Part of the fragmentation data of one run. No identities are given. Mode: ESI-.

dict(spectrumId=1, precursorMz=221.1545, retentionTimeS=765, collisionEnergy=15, peakList=[(150.0116,100),(179.0470,98),(205.1252,79),(221.1516,72),(159.0270,70),(206.1344,67),(199.8521,60),(206.1264,38),(134.9547,34)])

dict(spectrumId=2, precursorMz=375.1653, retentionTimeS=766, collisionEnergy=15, peakList=[(177.0740,100),(178.0766,75),(179.0724,45),(254.0735,26),(175.0587,25),(255.0699,23),(161.0432,19),(253.0702,12),(357.1504,11),(375.1663,11),(118.9640,10),(356.1565,9),(120.9603,8),(238.0417,7),(134.9940,7),(357.1598,6),(237.0436,6),(179.0524,6)])

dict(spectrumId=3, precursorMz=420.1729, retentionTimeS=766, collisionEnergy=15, peakList=[(177.0744,100),(373.1652,51),(374.1663,42),(253.0714,31),(178.0757,23),(355.1544,21),(375.1681,16),(195.0848,15),(161.0419,14),(356.1567,12),(254.0737,12),(255.0696,8),(179.0535,7),(175.0573,6),(179.0710,5),(357.1515,4)])

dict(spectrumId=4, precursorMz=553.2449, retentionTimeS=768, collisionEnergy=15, peakList=[(432.1555,100),(433.1533,87),(431.1526,18),(434.1517,18),(327.2316,15),(283.2415,11),(536.2193,11),(491.1179,10),(313.0752,9),(253.0710,9),(314.0760,7),(254.0723,7),(509.3487,7),(312.0605,7),(152.9972,6),(327.2263,6),(227.0341,6),(297.0437,6)])

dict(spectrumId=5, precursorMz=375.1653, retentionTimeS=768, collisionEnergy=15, peakList=[(177.0740,100),(178.0764,100),(179.0718,26),(255.0714,23),(254.0729,20),(375.1654,19),(356.1563,16),(161.0432,16),(176.0631,13),(175.0587,13),(162.0464,11),(253.0703,10),(179.0529,10),(195.0839,9),(196.0869,9),(181.0520,8),(357.1540,7),(239.0375,7)])

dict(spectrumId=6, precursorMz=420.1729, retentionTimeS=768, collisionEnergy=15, peakList=[(177.0739,100),(373.1644,83),(178.0776,39),(374.1670,34),(375.1630,33),(253.0714,29),(355.1543,20),(356.1573,11),(195.0843,10),(175.0572,10),(254.0753,10),(179.0538,9),(179.0709,7),(134.9944,7),(376.1628,6),(161.0429,5),(237.0422,5),(118.9615,5)])

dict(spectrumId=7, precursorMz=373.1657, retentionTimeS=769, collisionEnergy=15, peakList=[(177.0743,100),(253.0717,28),(178.0765,15),(175.0587,15),(373.1647,14),(161.0427,11),(355.1540,9),(195.0849,8),(179.0526,7),(134.9939,6),(254.0733,6),(118.9627,5),(237.0412,5)])

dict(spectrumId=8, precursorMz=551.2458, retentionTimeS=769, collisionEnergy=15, peakList=[(431.1522,100),(432.1539,38),(433.1529,16),(535.2137,13),(253.0722,12),(311.0590,11),(313.0748,8),(433.1440,6),(415.1199,6),(536.2160,6),(194.9967,4)])

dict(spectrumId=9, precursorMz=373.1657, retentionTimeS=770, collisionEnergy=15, peakList=[(177.0742,100),(253.0716,28),(178.0761,17),(175.0586,13),(373.1653,13),(161.0430,12),(355.1547,8),(195.0848,7),(179.0531,7),(254.0736,7),(118.9629,6),(134.9939,5),(237.0410,5)])

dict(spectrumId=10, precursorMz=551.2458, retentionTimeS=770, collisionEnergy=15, peakList=[(431.1517,100),(432.1539,39),(253.0709,14),(535.2143,13),(433.1499,13),(313.0752,10),(311.0580,7),(415.1185,6),(536.2153,5),(297.0437,4)])

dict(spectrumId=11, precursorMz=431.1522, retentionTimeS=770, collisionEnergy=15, peakList=[(431.1513,100),(253.0720,24),(160.8999,20),(159.8931,20),(311.0581,18),(313.0754,13),(178.9657,10),(192.9830,9),(194.9973,8),(414.1868,8),(161.9066,7),(254.0752,7),(297.0439,7),(237.0407,7),(187.9231,7),(134.9932,7),(415.1935,6),(177.9035,6)])

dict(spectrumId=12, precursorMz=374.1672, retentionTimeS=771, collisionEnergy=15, peakList=[(177.0742,100),(178.0762,24),(253.0714,24),(175.0586,15),(161.0423,14),(374.1664,10),(254.0723,9),(355.1544,9),(134.9944,8),(179.0713,7),(118.9626,6),(179.0534,6),(195.0837,6),(237.0415,6),(356.1581,5)])

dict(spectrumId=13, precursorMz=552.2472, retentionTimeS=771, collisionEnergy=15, peakList=[(431.1519,100),(432.1543,76),(433.1522,36),(253.0719,17),(313.0757,13),(535.2128,11),(311.0588,11),(536.2161,10),(415.1201,8),(297.0429,7),(254.0735,7),(434.1526,7),(134.9945,6),(194.9965,5),(315.0727,4),(537.2142,4)])

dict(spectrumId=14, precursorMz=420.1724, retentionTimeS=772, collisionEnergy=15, peakList=[(177.0744,100),(373.1643,96),(374.1662,46),(178.0755,36),(253.0711,31),(375.1658,29),(355.1563,19),(356.1562,15),(175.0591,14),(195.0850,13),(254.0731,13),(161.0427,9),(357.1554,9),(134.9926,8),(179.0724,7),(118.9629,7),(179.0524,7),(376.1673,5)])

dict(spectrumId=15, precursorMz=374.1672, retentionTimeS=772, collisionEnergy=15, peakList=[(177.0746,100),(253.0717,27),(178.0762,24),(175.0586,15),(161.0424,13),(254.0745,9),(195.0840,8),(179.0528,8),(374.1651,8),(134.9942,8),(355.1541,7),(179.0718,7),(118.9626,6),(356.1566,5),(237.0411,5)])

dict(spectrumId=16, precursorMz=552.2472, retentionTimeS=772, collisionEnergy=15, peakList=[(431.1516,100),(432.1541,79),(433.1517,31),(253.0715,15),(313.0744,13),(311.0583,12),(535.2156,11),(327.2328,9),(434.1510,8),(194.9971,7),(536.2183,7),(297.0418,5),(312.0594,4),(152.9952,4),(254.0733,4)])

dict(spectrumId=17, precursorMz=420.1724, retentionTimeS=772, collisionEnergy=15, peakList=[(177.0742,100),(373.1647,65),(374.1665,54),(375.1671,26),(178.0772,25),(254.0737,24),(195.0846,21),(355.1543,20),(175.0583,18),(253.0738,17),(161.0418,7),(179.0527,7),(356.1577,6),(134.9926,6),(375.1564,6),(118.9637,6),(179.0694,6),(196.0865,5)])

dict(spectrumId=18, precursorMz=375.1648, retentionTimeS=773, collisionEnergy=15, peakList=[(177.0752,100),(178.0764,91),(179.0708,47),(255.0695,29),(161.0437,26),(375.1619,25),(254.0722,24),(175.0583,22),(253.0737,16),(356.1579,13),(176.0613,10),(162.0440,9),(118.9623,8),(120.9604,8),(160.0312,8),(239.0353,8),(357.1599,7),(134.9958,7)])

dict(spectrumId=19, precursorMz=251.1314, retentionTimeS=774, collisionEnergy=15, peakList=[(251.1311,100),(96.9601,33),(142.0566,16),(233.9979,14),(118.9618,12),(225.0301,11),(214.9943,11),(208.0514,9),(91.0216,9),(154.0489,9),(183.0142,9),(107.0302,9),(206.1624,5),(79.9577,5),(235.0148,4)])

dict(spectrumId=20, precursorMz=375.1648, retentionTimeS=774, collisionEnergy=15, peakList=[(177.0749,100),(178.0764,50),(179.0701,49),(161.0441,29),(238.0443,23),(375.1612,22),(254.0692,18),(176.0604,17),(179.0570,16),(176.0652,12),(362.8186,12),(163.0490,11),(359.1370,11),(296.0452,10),(307.1906,9),(183.0112,9),(183.1754,9),(291.8515,9)])

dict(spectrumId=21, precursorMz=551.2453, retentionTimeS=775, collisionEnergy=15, peakList=[(431.1519,100),(432.1541,56),(433.1545,21),(253.0725,16),(535.2144,15),(313.0735,11),(415.1172,7),(297.0441,7),(194.9964,7),(536.2144,6),(434.1529,6)])

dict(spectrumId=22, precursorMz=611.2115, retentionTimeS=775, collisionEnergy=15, peakList=[(611.2101,100),(491.1194,38),(433.1312,25),(492.1200,11),(493.1204,10),(434.1328,8),(373.0394,5),(531.2999,5),(252.9491,4),(237.0424,3),(417.0984,3),(373.0307,3),(254.9651,3),(374.0453,3),(435.1256,3),(116.9289,2),(371.0248,2),(596.1801,2)])

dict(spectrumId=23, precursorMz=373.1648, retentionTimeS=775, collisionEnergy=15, peakList=[(177.0737,100),(178.0783,45),(373.1673,44),(175.0585,35),(357.1393,31),(307.1932,30),(161.0433,24),(253.0709,23),(355.1533,23),(187.1059,19),(237.0407,19),(134.9924,17),(229.9995,14),(327.2293,14),(298.1385,12),(225.0101,12),(276.0553,11),(359.0082,10)])

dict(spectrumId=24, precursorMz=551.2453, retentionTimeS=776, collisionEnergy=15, peakList=[(431.1519,100),(432.1548,51),(433.1513,24),(253.0728,15),(535.2141,13),(415.1194,11),(434.1511,11),(313.0726,10),(536.2157,9),(311.0591,8),(194.9962,6),(254.0749,4),(283.2453,4)])

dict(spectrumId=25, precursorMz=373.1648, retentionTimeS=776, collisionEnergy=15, peakList=[(177.0739,100),(253.0701,52),(178.0761,26),(315.0228,16),(180.0594,16),(314.9822,14),(254.0749,14),(340.9818,13),(208.9816,12),(373.1669,12),(328.2380,12),(355.1551,12),(355.2454,11),(307.1969,11),(200.0423,10),(357.0236,10),(161.0444,10),(355.1396,10)])

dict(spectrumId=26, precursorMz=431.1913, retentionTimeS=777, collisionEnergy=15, peakList=[(431.1889,100),(160.8997,48),(159.8927,43),(144.9066,21),(143.8961,17),(313.0426,15),(162.9154,13),(297.0420,12),(415.1172,12),(313.0704,10),(161.9065,10),(413.1791,10),(311.0577,10),(253.0742,10),(178.9666,10),(237.0399,10),(414.1905,9),(395.1675,9)])

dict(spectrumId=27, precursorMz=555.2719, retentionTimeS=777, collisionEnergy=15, peakList=[(555.2712,100),(327.2339,55),(152.9981,35),(492.1171,27),(491.1211,21),(328.2340,19),(283.2407,15),(433.1514,13),(509.3486,12),(435.1583,10),(78.9585,10),(269.9436,10),(434.1491,8),(433.1295,8),(469.2887,8),(436.1551,7),(510.3548,7),(389.0325,7)])

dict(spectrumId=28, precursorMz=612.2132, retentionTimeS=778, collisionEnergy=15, peakList=[(612.2133,100),(433.1316,27),(491.1174,26),(492.1182,23),(493.1203,22),(434.1368,21),(435.1306,20),(434.1270,9),(101.9687,8),(531.2939,7),(295.2617,6),(416.1244,6),(595.1854,5),(373.0407,5),(417.1081,5),(255.0524,5),(494.1255,5),(241.0200,4)])

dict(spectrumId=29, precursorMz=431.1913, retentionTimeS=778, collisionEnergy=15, peakList=[(431.1908,100),(160.9009,33),(159.8930,33),(144.9043,22),(253.0716,19),(187.9220,18),(414.1862,15),(143.8981,15),(161.9059,14),(243.9897,13),(237.0402,11),(162.9150,11),(177.9036,9),(415.1180,9),(255.0527,9),(194.9971,9),(415.1934,8),(297.0428,8)])

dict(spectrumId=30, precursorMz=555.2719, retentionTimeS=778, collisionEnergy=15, peakList=[(555.2717,100),(491.1188,45),(327.2320,35),(152.9963,29),(509.3455,24),(329.2465,20),(510.3487,18),(187.0166,16),(283.2445,14),(434.1597,11),(433.1532,11),(284.2449,10),(434.1491,10),(227.0303,10),(328.2396,10),(256.0829,9),(197.0026,9),(491.0948,8)])

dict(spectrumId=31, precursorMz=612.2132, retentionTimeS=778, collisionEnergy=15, peakList=[(612.2137,100),(491.1179,46),(492.1222,40),(433.1327,30),(434.1320,18),(493.1177,15),(494.1167,12),(435.1284,12),(255.0519,11),(596.1825,7),(415.1210,7),(417.1212,7),(531.2999,7),(152.9958,6),(436.1358,6),(253.9485,6),(595.1825,6),(313.0377,5)])

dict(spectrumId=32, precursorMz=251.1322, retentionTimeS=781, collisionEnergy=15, peakList=[(251.1303,100),(96.9594,46),(116.9971,20),(79.9576,15),(169.0502,14),(218.1503,8),(211.2108,8),(134.9938,6),(87.0245,6),(211.1718,6),(181.1572,5),(200.9963,5),(193.0068,5),(180.1676,5)])

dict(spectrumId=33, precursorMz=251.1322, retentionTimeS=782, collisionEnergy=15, peakList=[(251.1321,100),(96.9601,89),(237.0416,17),(166.9910,15),(97.0961,13),(191.0241,11),(194.9807,11),(98.9555,10),(215.0081,10),(185.0004,8),(131.0035,7),(178.9905,6),(59.9135,6),(180.0267,6),(235.0179,6),(235.1175,6),(178.9284,5),(212.9983,4)])

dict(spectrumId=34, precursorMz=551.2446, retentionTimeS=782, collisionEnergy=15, peakList=[(431.1519,100),(432.1536,55),(433.1524,19),(253.0712,15),(313.0733,12),(535.2133,11),(415.1212,11),(536.2170,9),(311.0589,9),(297.0429,8),(254.0744,5),(535.2224,4),(327.2314,4)])

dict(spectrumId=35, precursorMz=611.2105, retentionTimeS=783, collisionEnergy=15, peakList=[(611.2115,100),(491.1181,24),(433.1309,23),(492.1217,16),(415.1214,6),(434.1339,5),(493.1175,5),(595.1802,4),(435.1350,4),(252.9463,3),(315.0511,3),(373.0401,3),(477.1010,2),(569.0637,2),(491.5099,2),(255.0509,2),(281.2481,2),(316.0576,2)])

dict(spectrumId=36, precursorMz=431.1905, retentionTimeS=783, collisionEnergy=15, peakList=[(431.1911,100),(159.8928,29),(160.9008,23),(144.9051,18),(162.9161,12),(313.0381,11),(253.0722,10),(295.0287,10),(414.1830,10),(161.8987,10),(415.1187,10),(315.0538,9),(161.9090,8),(255.0551,7),(160.8909,7),(178.9093,6),(266.9913,6),(201.9391,6)])

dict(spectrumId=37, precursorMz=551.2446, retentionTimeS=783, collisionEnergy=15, peakList=[(431.1520,100),(432.1526,40),(433.1510,23),(253.0716,13),(311.0569,9),(313.0740,7),(194.9952,7),(535.2148,7),(536.2126,7),(415.1204,6),(434.1515,4)])

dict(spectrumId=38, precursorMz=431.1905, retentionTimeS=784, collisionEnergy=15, peakList=[(431.1903,100),(160.8991,34),(159.8923,27),(413.1827,17),(144.9048,16),(253.0704,12),(237.0380,12),(313.0370,12),(188.9253,10),(161.9081,9),(297.0448,9),(415.1188,8),(315.0531,8),(255.0531,8),(187.9246,7),(177.9030,7),(194.9987,6),(162.9159,6)])

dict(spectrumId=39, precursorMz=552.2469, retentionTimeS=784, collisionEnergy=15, peakList=[(431.1529,100),(432.1542,94),(433.1515,51),(253.0720,21),(536.2166,20),(535.2136,17),(313.0735,12),(434.1496,9),(311.0613,9),(254.0749,8),(537.2136,5),(195.0003,4),(237.0441,4)])

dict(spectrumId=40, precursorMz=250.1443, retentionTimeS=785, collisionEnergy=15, peakList=[(250.1438,100),(96.9601,22),(234.1107,9),(235.1191,9),(205.1604,8),(232.1345,7),(99.0049,7),(79.9576,7),(235.0867,7),(179.0367,6),(207.0905,6),(127.0373,3),(237.1312,2)])

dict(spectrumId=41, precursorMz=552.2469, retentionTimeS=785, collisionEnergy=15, peakList=[(432.1522,100),(431.1514,100),(433.1514,46),(253.0713,20),(536.2153,13),(434.1513,9),(313.0737,7),(537.2141,7),(311.0582,6),(194.9940,6),(535.2094,6),(327.2273,5),(416.1234,5),(314.0716,5),(283.2394,5),(192.9799,4),(254.0736,4),(118.9629,4)])

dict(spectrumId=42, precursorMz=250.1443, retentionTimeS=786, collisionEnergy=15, peakList=[(250.1423,100),(96.9589,86),(205.1591,43),(97.9469,37),(209.1534,24),(77.9661,16),(238.0734,16),(98.9653,11)])

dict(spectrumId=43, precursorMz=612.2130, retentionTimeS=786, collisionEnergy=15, peakList=[(612.2151,100),(491.1187,49),(492.1180,41),(433.1317,36),(493.1174,31),(434.1318,19),(435.1292,14),(373.0402,12),(494.1168,10),(255.9614,7),(415.1226,6),(252.9474,6),(254.9630,5),(436.1358,5),(256.0533,5),(568.5369,5),(416.1221,5),(417.1017,4)])

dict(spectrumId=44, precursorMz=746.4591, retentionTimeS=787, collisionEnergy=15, peakList=[(414.1877,100),(746.4573,62),(415.1897,27),(416.1887,19),(731.1395,10),(729.3824,9),(728.4487,6),(729.4506,6),(417.1894,5)])

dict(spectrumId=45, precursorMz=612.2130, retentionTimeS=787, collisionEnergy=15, peakList=[(612.2145,100),(491.1179,33),(492.1195,32),(433.1310,31),(434.1345,18),(416.1264,8),(435.1331,8),(494.1174,7),(415.1185,6),(493.1095,6),(374.0412,6),(493.1226,6),(313.0372,5),(373.0247,4),(595.1819,4),(118.9626,4),(496.2755,4),(315.0530,4)])

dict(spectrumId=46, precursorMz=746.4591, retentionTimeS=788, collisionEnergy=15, peakList=[(414.1874,100),(746.4591,62),(415.1900,40),(416.1943,22),(728.4534,8),(731.1453,6),(730.3890,4)])

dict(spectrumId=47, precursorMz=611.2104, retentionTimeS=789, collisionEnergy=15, peakList=[(611.2126,100),(491.1187,46),(433.1302,36),(492.1177,17),(434.1337,13),(493.1198,12),(373.0406,6),(371.0233,6),(313.0381,5),(435.1351,4),(494.1164,4),(595.1772,4),(416.1248,4),(255.0496,3),(315.0482,3),(254.9633,3),(417.1001,3),(597.1707,3)])

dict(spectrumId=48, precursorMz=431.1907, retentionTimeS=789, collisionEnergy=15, peakList=[(431.1918,100),(160.9005,37),(159.8925,32),(144.9055,20),(187.9233,15),(413.1792,14),(143.8964,12),(311.0594,10),(201.9388,9),(161.9014,9),(415.3054,9),(178.9101,7),(313.0746,5),(315.0532,5),(177.9027,5),(237.0417,5),(162.9162,4),(415.1194,4)])

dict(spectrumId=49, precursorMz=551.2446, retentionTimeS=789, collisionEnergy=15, peakList=[(431.1518,100),(432.1535,42),(253.0721,17),(433.1512,15),(535.2147,11),(313.0748,8),(536.2142,7),(311.0598,6),(415.1197,5),(194.9968,4)])

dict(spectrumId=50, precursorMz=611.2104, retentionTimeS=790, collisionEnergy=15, peakList=[(611.2112,100),(491.1187,33),(433.1318,32),(492.1195,22),(373.0404,12),(493.1171,9),(415.1218,8),(434.1308,6),(435.1322,4),(252.9491,3),(371.0289,3),(596.1777,3),(254.9439,3),(295.2617,3),(595.1820,3),(530.6071,3),(237.0409,2),(297.0440,2)])

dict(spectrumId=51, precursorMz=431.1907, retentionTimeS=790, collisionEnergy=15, peakList=[(431.1906,100),(159.8928,34),(160.9006,27),(187.9241,16),(144.9053,12),(253.0720,9),(177.9023,8),(413.1784,7),(143.8982,7),(162.9165,7),(297.0421,7),(161.8995,6),(395.1689,6),(414.1839,6),(237.0409,5),(312.0555,5),(161.9091,4),(243.9852,4)])

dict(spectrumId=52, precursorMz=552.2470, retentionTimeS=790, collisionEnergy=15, peakList=[(431.1518,100),(432.1539,78),(433.1524,49),(253.0730,15),(536.2167,14),(311.0600,9),(434.1561,8),(313.0739,7),(415.1220,7),(194.9965,7),(255.0688,7),(297.0443,6),(537.2097,6),(254.0733,6),(509.3483,5),(314.0743,5),(535.2112,5),(327.2315,5)])

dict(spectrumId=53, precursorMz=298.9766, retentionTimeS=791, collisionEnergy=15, peakList=[(298.9766,100),(267.0067,28),(267.0019,14),(297.2440,9),(235.0318,8),(260.1530,6),(212.0464,4),(253.2528,4),(267.9986,4),(171.0429,4),(254.7847,4),(268.0068,4),(284.9952,3),(122.0701,3),(57.9772,3),(224.2082,3),(246.1961,3),(221.0526,2)])

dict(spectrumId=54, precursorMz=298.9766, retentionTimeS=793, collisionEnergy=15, peakList=[(281.2488,100),(141.1288,30),(181.0414,28),(282.2498,23),(253.2157,22),(235.1043,22),(211.2058,21),(283.2594,19),(262.9963,19),(221.0107,18),(185.0005,17),(227.1061,17),(184.0381,15),(263.0288,15),(253.2573,14),(149.0134,13),(258.9989,13),(281.8564,13)])

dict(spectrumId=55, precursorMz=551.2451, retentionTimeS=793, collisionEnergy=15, peakList=[(431.1516,100),(432.1534,43),(433.1517,15),(253.0710,14),(536.2156,11),(535.2142,9),(313.0741,9),(311.0590,6),(415.1209,4)])

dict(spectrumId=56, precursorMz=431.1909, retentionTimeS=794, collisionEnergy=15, peakList=[(431.1917,100),(160.9007,22),(144.9051,19),(159.8929,14),(413.1779,13),(187.9226,12),(143.8979,10),(313.0752,7),(414.1870,7),(253.0725,6),(162.9151,5),(160.8925,5),(194.9958,5),(178.9114,5),(243.9859,4),(313.0417,4),(161.9085,4),(254.0741,4)])

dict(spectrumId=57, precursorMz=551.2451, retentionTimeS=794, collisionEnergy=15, peakList=[(431.1511,100),(432.1535,45),(433.1508,16),(253.0715,12),(535.2135,12),(313.0751,9),(536.2166,7),(311.0602,6),(254.0725,4)])

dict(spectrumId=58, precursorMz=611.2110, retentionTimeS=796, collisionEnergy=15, peakList=[(611.2111,100),(491.1201,38),(433.1313,32),(492.1196,24),(434.1328,15),(493.1190,13),(373.0425,7),(255.0535,6),(371.0249,5),(435.1290,4),(595.1813,4),(415.1208,3),(313.0361,2),(252.9480,2),(254.9673,2),(416.1182,2),(596.1804,2),(518.2443,2)])

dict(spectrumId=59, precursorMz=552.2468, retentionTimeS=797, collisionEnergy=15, peakList=[(431.1520,100),(432.1544,80),(433.1511,31),(536.2165,12),(313.0739,12),(253.0721,12),(434.1514,11),(311.0604,9),(254.0746,7),(537.2155,7),(535.2125,6),(415.1207,6),(194.9966,5),(416.1223,5),(134.9945,5),(313.0542,5),(283.2406,4),(297.0419,4)])

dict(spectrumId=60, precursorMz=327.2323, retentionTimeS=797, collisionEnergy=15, peakList=[(327.2312,100),(311.2437,84),(283.2455,66),(158.0521,53),(249.0428,53),(125.0258,49),(265.1481,40),(295.1376,36),(208.9655,30),(284.2454,27),(190.8896,26),(138.0215,25),(259.0024,23),(269.2115,23),(223.9979,21),(177.1634,20),(208.9750,19),(295.2495,19)])

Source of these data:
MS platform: Waters SYNAPT G2-S
